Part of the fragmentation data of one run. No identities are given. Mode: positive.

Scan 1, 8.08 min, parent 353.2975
S (> 33 %): 279.2309, 331.3142 | M (8–33 %): 95.0857, 123.0833, 135.1194, 141.1276, 279.1882, 280.2395, 331.2792, 351.2144

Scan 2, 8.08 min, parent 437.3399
S (> 33 %): 437.3393 | W (≤ 8 %): 109.0707, 155.1116, 173.1404, 191.1752, 215.1371, 311.3047, 325.2905, 401.3129, 435.3195

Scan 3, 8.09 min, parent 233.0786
S (> 33 %): 233.0760 | M (8–33 %): 105.0735

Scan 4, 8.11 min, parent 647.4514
S (> 33 %): 249.1506, 291.1899, 351.2068, 647.4609 | M (8–33 %): 250.1396, 333.2025, 335.1773, 337.1161, 382.1872, 645.4779

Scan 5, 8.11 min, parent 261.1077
S (> 33 %): 261.1088 | W (≤ 8 %): 245.2209

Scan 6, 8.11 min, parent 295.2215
S (> 33 %): 179.1436, 189.1107, 277.2159, 295.2229 | M (8–33 %): 97.0629, 123.0870, 123.1197, 153.1320, 161.1317, 203.1257

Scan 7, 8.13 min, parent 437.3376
S (> 33 %): 437.3435 | M (8–33 %): 95.0480, 123.0828, 125.0999, 170.0776, 217.1115, 236.1457, 251.1373, 269.2548, 399.2520

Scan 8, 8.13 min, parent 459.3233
S (> 33 %): 411.3568, 439.3548, 457.3674, 459.3208 | M (8–33 %): 221.1578, 297.2791, 298.2767, 303.2395, 440.3727, 457.3278

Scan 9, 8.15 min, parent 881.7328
S (> 33 %): 441.3755, 442.3730 | M (8–33 %): 401.3543, 443.3777 | W (≤ 8 %): 190.1261, 401.3333, 418.2872, 460.3467, 878.6141, 879.6008

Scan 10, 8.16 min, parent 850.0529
S (> 33 %): 807.9990, 809.0066 | M (8–33 %): 247.9313, 281.1316, 401.3326, 563.9499, 675.9662, 807.8206, 847.6105, 850.0574

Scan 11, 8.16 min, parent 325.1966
S (> 33 %): 111.1248, 149.1370, 150.1282, 153.0836, 155.1612, 177.1646, 245.1977, 254.0822, 262.2296, 267.0833

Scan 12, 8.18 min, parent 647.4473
S (> 33 %): 249.1401, 291.1903, 351.2148, 647.4507 | M (8–33 %): 207.0993, 292.1932, 333.2035, 335.1861, 645.4427, 645.4860

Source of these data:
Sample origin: Homo sapiens
MS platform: maXis
Preparation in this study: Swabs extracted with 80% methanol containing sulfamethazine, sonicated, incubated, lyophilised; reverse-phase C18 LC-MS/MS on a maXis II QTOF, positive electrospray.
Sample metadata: treatment: decomposition of donor body outdoors; material: skin swab; clinical group: deceased; extract: 80% methanol; method: reverse phase C18, positive ESI, maXis II
Title: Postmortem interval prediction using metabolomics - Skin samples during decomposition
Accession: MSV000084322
